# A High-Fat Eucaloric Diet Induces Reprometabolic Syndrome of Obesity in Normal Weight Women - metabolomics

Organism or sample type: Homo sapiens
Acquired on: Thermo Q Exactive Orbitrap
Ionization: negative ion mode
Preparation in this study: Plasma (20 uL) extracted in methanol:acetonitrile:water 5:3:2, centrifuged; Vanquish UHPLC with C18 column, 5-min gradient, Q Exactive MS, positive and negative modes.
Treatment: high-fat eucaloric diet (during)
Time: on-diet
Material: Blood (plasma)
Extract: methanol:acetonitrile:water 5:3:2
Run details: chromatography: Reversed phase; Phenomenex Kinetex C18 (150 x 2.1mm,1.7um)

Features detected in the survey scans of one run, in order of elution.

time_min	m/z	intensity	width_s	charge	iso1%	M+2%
2.12	791.566	4.5e4	8	-	-	-
2.12	319.177	4.9e4	7	-	-	-
2.13	193.123	4.3e5	3	-	-	-
2.13	243.197	2.3e5	3	-	-	-
2.13	191.107	1.1e5	9	-	-	-
2.13	448.170	8.2e4	7	-	-	-
2.13	435.279	7.9e4	19	-	-	-
2.13	353.184	5.9e4	8	-	-	-
2.13	470.193	4.5e4	3	-	-	-
2.13	638.368	3.3e4	2	-	-	-
2.13	309.208	3.8e5	4	1	21	-
2.13	417.268	3.1e5	11	1	26	-
2.13	793.581	1.4e5	25	-	-	-
2.13	205.123	6.9e4	2	-	-	-
2.13	371.066	6.0e4	2	-	-	-
2.13	405.250	5.7e4	9	-	-	-
2.13	480.310	5.1e4	9	-	-	-
2.13	311.014	4.9e4	13	-	-	-
2.14	852.575	2.6e5	20	1	51	-
2.14	407.283	1.1e5	13	-	-	-
2.14	285.186	8.2e4	3	-	-	-
2.14	297.207	7.5e4	5	-	-	-
2.14	830.593	6.4e4	24	-	-	-
2.14	211.134	2.8e5	3	-	-	-
2.14	447.171	1.3e5	14	-	-	-
2.14	425.131	9.8e4	16	-	-	-
2.14	411.385	7.7e4	7	-	-	-
2.14	460.206	6.8e4	3	-	-	-
2.14	868.602	6.6e4	22	-	-	-
2.14	329.234	5.5e4	7	-	-	-
2.14	277.185	4.1e4	3	-	-	-
2.15	283.109	1.5e5	4	-	-	-
2.15	368.163	9.6e4	11	-	-	-
2.16	225.110	1.1e5	3	-	-	-
2.16	481.266	1.1e5	11	-	-	-
2.16	766.540	5.8e4	5	-	-	-
2.16	213.186	8.0e4	23	-	-	-
2.17	119.034	4.2e5	34	-	-	-
2.17	473.219	4.0e5	4	1	29	-
2.17	285.207	3.0e5	3	1	19	-
2.17	459.203	2.6e5	4	-	-	-
2.17	229.181	2.5e5	7	-	-	-
2.17	867.595	1.9e5	22	-	-	-
2.17	828.570	1.6e5	21	-	-	-
2.17	433.152	1.6e5	8	1	25	-
2.17	487.419	1.6e5	2	-	-	-
2.17	431.177	1.4e5	4	-	-	-
2.17	421.300	9.7e4	17	-	-	-
2.17	463.329	9.6e4	3	-	-	-
2.17	371.244	9.4e4	3	-	-	-
2.17	343.268	7.3e4	20	-	-	-
2.17	764.546	6.2e4	7	-	-	-
2.17	871.692	5.8e4	17	-	-	-
2.17	351.181	5.1e4	5	-	-	-
2.17	579.226	5.0e4	4	-	-	-
2.17	361.242	4.6e4	7	-	-	-
2.17	91.842	3.8e4	13	-	-	-
2.17	327.218	5.7e4	9	-	-	-
2.18	428.874	5.7e4	2	-	-	-
2.18	190.062	5.6e4	2	-	-	-
2.18	127.039	4.6e4	3	-	-	-
2.18	124.058	4.2e4	5	-	-	-
2.18	866.591	4.4e5	23	-	-	-
2.18	792.578	3.6e5	25	-	-	-
2.18	842.586	2.2e5	19	-	-	-
2.18	91.021	2.1e5	1	-	-	-
2.18	817.580	2.0e5	24	-	-	-
2.18	804.576	1.9e5	23	-	-	-
2.18	790.563	1.0e5	20	-	-	-
2.18	877.580	7.1e4	16	-	-	-
2.18	744.552	6.7e4	15	-	-	-
2.18	728.552	6.7e4	18	-	-	-
2.18	806.591	6.6e4	23	-	-	-
2.19	225.149	1.0e5	3	-	-	-
2.20	297.047	2.0e5	2	-	-	-
2.20	253.181	1.6e5	2	-	-	-
2.20	359.084	1.5e5	2	-	-	-
2.20	316.075	7.9e4	1	-	-	-
2.20	752.557	5.7e4	10	-	-	-
2.20	351.226	3.9e4	4	-	-	-
2.20	195.138	4.4e5	3	1	17	-
2.20	112.986	4.0e4	2	-	-	-
2.21	844.608	7.8e4	31	-	-	-
2.21	241.181	2.4e5	8	-	-	-
2.21	323.223	7.0e4	4	-	-	-
2.22	257.176	2.7e5	3	-	-	-
2.22	315.254	1.1e5	4	-	-	-
2.22	345.283	5.2e4	6	-	-	-
2.22	143.045	3.5e4	3	-	-	-
2.23	389.275	4.4e5	19	-	-	-
2.23	453.322	1.4e5	2	-	-	-
2.23	445.369	8.6e4	9	-	-	-
2.23	387.294	5.7e4	2	-	-	-
2.23	653.359	5.7e4	4	-	-	-
2.23	405.305	3.0e5	13	-	-	-
2.23	501.435	1.3e5	2	-	-	-
2.23	477.344	1.3e5	2	-	-	-
2.23	299.223	1.1e5	2	-	-	-
2.23	468.235	9.0e4	22	-	-	-
2.23	437.291	6.5e4	2	-	-	-
2.23	598.371	6.3e4	4	-	-	-
2.23	381.196	5.7e4	9	-	-	-
2.23	158.975	4.1e4	4	-	-	-
2.24	239.126	1.2e5	2	-	-	-
2.24	579.412	1.1e5	1	-	-	-
2.24	115.014	7.2e4	2	-	-	-
2.24	253.142	6.3e4	2	-	-	-
2.24	313.181	6.1e4	1	-	-	-
2.24	717.528	6.3e4	14	-	-	-
2.24	215.094	5.6e4	3	-	-	-
2.25	255.197	1.8e5	11	-	-	-
2.25	295.228	1.7e5	4	-	-	-
2.25	611.406	1.4e5	8	-	-	-
2.25	390.277	1.1e5	19	-	-	-
2.25	545.264	1.1e5	24	-	-	-
2.25	450.297	7.9e4	7	-	-	-
2.25	221.154	7.1e4	3	-	-	-
2.25	339.236	7.0e4	23	-	-	-
2.25	293.213	6.1e4	4	-	-	-
2.25	871.692	4.5e4	2	-	-	-
2.26	271.228	3.9e5	3	-	-	-
2.26	227.201	2.2e5	3	-	-	-
2.26	307.194	2.2e5	11	-	-	-
2.26	237.150	1.7e5	2	-	-	-
2.26	112.050	1.3e5	6	-	-	-
2.26	406.308	8.2e4	11	-	-	-
2.26	368.218	7.4e4	11	-	-	-
2.26	169.061	6.9e4	7	-	-	-
2.26	174.086	6.9e4	6	-	-	-
2.26	126.030	6.0e4	3	-	-	-
2.26	299.045	5.7e4	3	-	-	-
2.27	231.100	6.4e4	2	-	-	-
2.27	182.046	6.2e4	6	-	-	-
2.27	199.081	6.2e4	3	-	-	-
2.27	134.046	6.0e4	13	-	-	-
2.27	207.088	5.4e4	4	-	-	-
2.27	272.231	8.2e4	3	-	-	-
2.27	244.200	4.5e4	3	-	-	-
2.28	363.255	9.1e4	3	-	-	-
2.28	129.975	8.3e4	38	-	-	-
2.28	253.181	5.0e4	2	-	-	-
2.28	535.406	8.4e4	16	-	-	-
2.28	267.197	6.6e4	4	-	-	-
2.28	158.975	4.6e4	3	-	-	-
2.29	233.155	3.5e5	2	-	-	-
2.29	341.174	2.1e5	12	-	-	-
2.29	431.318	2.0e5	3	-	-	-
2.29	449.295	2.0e5	12	-	-	-
2.29	353.209	1.3e5	14	-	-	-
2.29	354.203	1.2e5	9	-	-	-
2.29	521.388	1.2e5	13	-	-	-
2.29	343.171	8.3e4	13	-	-	-
2.29	612.407	6.6e4	3	-	-	-
2.29	509.362	6.2e4	3	-	-	-
2.29	701.535	5.7e4	13	-	-	-
2.29	474.388	5.4e4	6	-	-	-
2.29	307.202	4.9e4	3	-	-	-
2.30	365.264	1.8e5	9	-	-	-
2.30	752.556	5.5e4	5	-	-	-
2.30	283.109	5.0e4	2	-	-	-
2.30	766.542	4.7e4	5	-	-	-
2.30	429.302	1.1e5	2	-	-	-
2.30	531.249	9.4e4	14	-	-	-
2.30	116.923	7.4e4	6	-	-	-
2.30	337.239	4.8e4	5	-	-	-
2.30	657.336	4.8e4	6	-	-	-
2.30	392.320	4.5e4	4	-	-	-
2.31	367.214	3.8e5	14	-	-	-
2.31	313.239	3.6e5	3	1	19	-
2.31	166.040	3.5e5	2	-	-	-
2.31	149.008	1.9e5	2	-	-	-
2.31	404.292	1.5e5	14	-	-	-
2.31	387.098	1.4e5	2	-	-	-
2.31	433.103	1.3e5	2	-	-	-
2.31	325.239	1.2e5	2	-	-	-
2.31	427.182	1.2e5	11	-	-	-
2.31	587.239	8.8e4	17	-	-	-
2.31	94.028	6.2e4	3	-	-	-
2.31	238.085	6.2e4	3	-	-	-
2.31	527.201	5.6e4	3	-	-	-
2.31	785.671	4.9e4	3	-	-	-
2.31	162.030	4.7e4	8	-	-	-
2.31	677.450	4.7e4	2	-	-	-
2.31	391.271	4.7e4	3	-	-	-
2.31	479.338	4.7e4	3	-	-	-
2.31	315.254	4.5e4	2	-	-	-
2.31	90.008	2.2e5	3	-	-	-
2.31	409.262	1.1e5	14	-	-	-
2.31	119.035	9.4e4	4	-	-	-
2.31	389.283	7.3e4	10	-	-	-
2.31	116.924	6.9e4	6	-	-	-
2.31	365.343	4.9e4	4	-	-	-
2.31	269.249	4.8e4	5	-	-	-
2.33	223.170	4.1e5	2	1	16	-
2.34	147.055	6.7e4	2	-	-	-
2.34	231.100	5.7e4	2	-	-	-
2.35	173.065	9.2e4	4	-	-	-
2.35	283.228	9.0e4	6	-	-	-
2.35	217.073	7.6e4	6	-	-	-
2.35	363.255	7.2e4	2	-	-	-
2.35	339.254	6.6e4	5	-	-	-
2.35	222.125	6.5e4	4	-	-	-
2.35	528.256	5.8e4	3	-	-	-
2.35	340.204	5.0e4	10	-	-	-
2.35	122.032	5.0e4	3	-	-	-
2.35	453.239	4.4e4	4	-	-	-
2.35	205.159	3.3e5	2	-	-	-
2.35	87.019	6.0e4	5	-	-	-
2.35	129.029	4.7e4	7	-	-	-
2.36	250.145	3.8e5	2	-	-	-
2.36	366.274	1.4e5	1	-	-	-
2.36	489.359	1.3e5	2	-	-	-
2.36	375.269	7.8e4	10	-	-	-
2.38	461.328	6.7e4	6	-	-	-
2.38	100.998	4.0e5	2	-	-	-
2.38	104.024	3.9e5	2	-	-	-
2.38	80.024	3.2e5	2	-	-	-
2.38	155.035	2.2e5	7	-	-	-
2.38	94.040	2.1e5	3	-	-	-
2.38	98.035	2.1e5	2	-	-	-
2.38	66.008	2.0e5	3	-	-	-
2.38	81.044	1.9e5	3	-	-	-
2.38	121.059	1.7e5	2	-	-	-
2.38	110.071	1.7e5	2	-	-	-
2.38	115.014	1.6e5	2	-	-	-
2.38	193.073	1.6e5	6	-	-	-
2.38	151.061	1.6e5	4	-	-	-
2.38	242.116	1.4e5	2	-	-	-
2.38	112.050	1.3e5	2	-	-	-
2.38	92.032	1.1e5	4	-	-	-
2.38	197.058	9.6e4	6	-	-	-
2.38	268.132	9.2e4	20	-	-	-
2.38	163.098	9.0e4	10	-	-	-
2.38	94.028	8.8e4	4	-	-	-
2.38	93.027	8.6e4	20	-	-	-
2.38	148.087	8.5e4	3	-	-	-
2.38	279.111	8.4e4	2	-	-	-
2.38	181.051	8.2e4	7	-	-	-
2.38	265.121	8.2e4	2	-	-	-
2.38	185.057	8.0e4	2	-	-	-
2.38	545.210	7.5e4	16	-	-	-
2.38	291.112	7.4e4	4	-	-	-
2.38	292.132	7.4e4	3	-	-	-
2.38	185.046	7.0e4	3	-	-	-
2.38	192.088	6.7e4	3	-	-	-
2.38	207.088	6.7e4	2	-	-	-
2.38	119.048	6.4e4	5	-	-	-
2.38	270.111	6.1e4	5	-	-	-
2.38	231.089	5.9e4	4	-	-	-
2.38	164.057	5.1e4	3	-	-	-
2.38	77.013	5.1e4	4	-	-	-
2.39	549.290	1.1e5	15	-	-	-
2.39	820.607	8.6e4	7	-	-	-
2.39	123.030	8.3e4	13	-	-	-
2.39	353.209	6.0e4	3	-	-	-
2.40	481.354	8.4e4	5	-	-	-
2.40	467.322	7.1e4	15	-	-	-
2.40	135.038	6.3e4	10	-	-	-
2.40	891.596	5.7e4	2	-	-	-
2.40	125.071	5.5e4	4	-	-	-
2.40	587.340	5.5e4	4	-	-	-
2.40	169.061	5.4e4	5	-	-	-
2.40	453.305	4.6e4	2	-	-	-
2.40	439.255	4.4e4	3	-	-	-
2.40	249.186	1.9e5	2	-	-	-
2.40	257.212	1.5e5	7	-	-	-
2.40	389.331	1.0e5	8	-	-	-
2.41	529.466	3.4e5	2	-	-	-
2.41	607.444	2.2e5	2	-	-	-
2.41	267.158	1.2e5	2	-	-	-
2.41	443.280	1.1e5	2	-	-	-
2.41	375.314	5.8e4	3	-	-	-
2.41	158.974	5.6e4	4	-	-	-
2.41	340.204	4.3e4	4	-	-	-
2.41	467.233	2.9e5	23	-	-	-
2.41	471.264	2.4e5	17	-	-	-
2.41	275.202	1.4e5	2	-	-	-
2.41	463.344	1.0e5	13	-	-	-
2.42	536.381	8.0e4	12	-	-	-
2.42	510.263	5.0e4	10	-	-	-
2.43	183.067	3.9e5	4	-	-	-
2.43	214.109	2.0e5	7	-	-	-
2.43	229.121	1.1e5	9	-	-	-
2.43	132.038	9.2e4	15	-	-	-
2.43	120.043	9.2e4	18	-	-	-
2.43	203.105	7.7e4	15	-	-	-
2.43	240.089	6.4e4	5	-	-	-
2.43	162.030	6.1e4	3	-	-	-
2.43	231.089	5.4e4	3	-	-	-
2.43	366.269	5.3e4	2	-	-	-
2.43	135.944	5.3e4	3	-	-	-
2.43	779.519	1.7e5	14	-	-	-
2.43	509.261	1.5e5	18	-	-	-
2.43	126.030	6.9e4	12	-	-	-
2.43	244.084	5.5e4	7	-	-	-
2.44	299.202	1.8e5	2	-	-	-
2.44	396.348	8.5e4	5	-	-	-
2.44	555.482	7.5e4	2	-	-	-
2.44	226.084	1.3e5	3	-	-	-
2.44	226.073	9.1e4	10	-	-	-
2.45	185.083	4.4e5	4	-	-	-
2.45	188.093	4.3e5	4	-	-	-
2.45	227.105	3.6e5	4	-	-	-
2.45	210.078	3.6e5	4	-	-	-
2.45	162.078	3.4e5	4	-	-	-
2.45	158.071	2.9e5	4	-	-	-
2.45	239.105	2.9e5	4	-	-	-
2.45	169.051	2.6e5	7	-	-	-
2.45	216.089	2.6e5	4	-	-	-
2.45	204.089	2.5e5	4	-	-	-
2.45	299.259	2.4e5	5	1	31	-
2.45	266.116	2.1e5	3	-	-	-
2.45	149.082	2.0e5	4	-	-	-
2.45	243.100	2.0e5	4	-	-	-
2.45	122.071	2.0e5	4	-	-	-
2.45	224.094	1.9e5	4	-	-	-
2.45	176.093	1.9e5	4	-	-	-
2.45	197.083	1.8e5	4	-	-	-
2.45	117.044	1.8e5	4	-	-	-
2.45	215.105	1.7e5	4	-	-	-
2.45	201.078	1.7e5	9	-	-	-
2.45	214.073	1.7e5	8	-	-	-
2.45	148.070	1.6e5	7	-	-	-
2.45	170.046	1.4e5	4	-	-	-
2.45	254.116	1.4e5	4	-	-	-
2.45	189.089	1.1e5	12	-	-	-
2.45	293.127	1.0e5	16	-	-	-
2.45	158.035	9.2e4	9	-	-	-
2.45	173.057	8.3e4	18	-	-	-
2.45	160.087	8.3e4	23	-	-	-
2.45	149.054	8.1e4	13	-	-	-
2.45	151.070	7.8e4	6	-	-	-
2.45	119.048	7.3e4	2	-	-	-
2.45	217.073	7.1e4	12	-	-	-
2.45	307.143	6.8e4	3	-	-	-
2.45	208.062	6.8e4	3	-	-	-
2.45	238.110	6.8e4	2	-	-	-
2.45	178.073	6.8e4	7	-	-	-
2.45	290.116	6.7e4	2	-	-	-
2.45	125.071	6.6e4	3	-	-	-
2.45	781.520	6.3e4	8	-	-	-
2.45	84.020	5.2e4	8	-	-	-
2.45	139.061	4.6e4	3	-	-	-
2.46	199.098	1.0e5	20	-	-	-
2.46	249.089	8.3e4	7	-	-	-
2.46	226.092	6.5e4	4	-	-	-
2.46	164.057	6.0e4	2	-	-	-
2.46	215.068	5.7e4	4	-	-	-
2.46	221.104	5.7e4	4	-	-	-
2.46	250.085	5.7e4	4	-	-	-
2.46	392.292	5.5e4	5	-	-	-
2.46	165.040	2.5e5	3	-	-	-
2.46	223.028	1.6e5	2	-	-	-
2.46	240.059	1.5e5	2	-	-	-
2.46	495.318	8.5e4	25	-	-	-
2.47	470.286	2.3e5	23	-	-	-
2.47	106.044	2.1e5	3	-	-	-
2.47	134.054	2.1e5	7	-	-	-
2.47	535.274	1.4e5	16	-	-	-
2.47	456.271	1.3e5	21	-	-	-
2.47	780.520	1.1e5	12	-	-	-
2.47	483.369	1.1e5	7	-	-	-
2.47	389.284	9.6e4	4	-	-	-
2.47	199.062	9.1e4	22	-	-	-
2.47	535.410	8.9e4	5	-	-	-
2.47	148.087	8.1e4	12	-	-	-
2.47	122.054	7.8e4	15	-	-	-
2.47	172.051	7.4e4	17	-	-	-
2.47	417.303	7.2e4	3	-	-	-
2.47	137.082	7.0e4	3	-	-	-
2.47	493.284	6.6e4	10	-	-	-
2.47	245.116	6.0e4	3	-	-	-
2.47	258.100	5.9e4	4	-	-	-
2.47	373.278	5.3e4	2	-	-	-
2.48	444.245	2.3e5	22	-	-	-
2.48	341.270	1.0e5	4	-	-	-
2.48	414.305	5.7e4	3	-	-	-
2.48	340.204	5.5e4	4	-	-	-
2.48	510.263	5.7e4	3	-	-	-
2.49	251.202	3.2e5	2	-	-	-
2.49	361.278	1.3e5	30	-	-	-
2.49	844.608	7.4e4	17	-	-	-
2.49	122.032	7.1e4	3	-	-	-
2.49	128.958	5.6e4	3	-	-	-
2.49	156.990	4.9e4	1	-	-	-
2.49	613.330	4.8e4	2	-	-	-
2.49	153.030	4.6e4	3	-	-	-
2.49	123.038	4.5e4	2	-	-	-
2.49	445.239	3.3e5	22	1	31	-
2.49	525.202	3.1e5	22	1	45	21
2.49	492.282	1.8e5	23	-	-	-
2.49	271.228	1.7e5	7	-	-	-
2.49	527.254	1.6e5	13	1	34	-
2.49	521.259	1.5e5	26	-	-	-
2.49	377.274	1.1e5	23	-	-	-
2.49	513.238	9.6e4	29	-	-	-
2.49	387.294	8.2e4	34	-	-	-
2.49	72.992	7.3e4	27	-	-	-
2.49	347.263	7.0e4	21	-	-	-
2.49	102.955	6.6e4	11	-	-	-
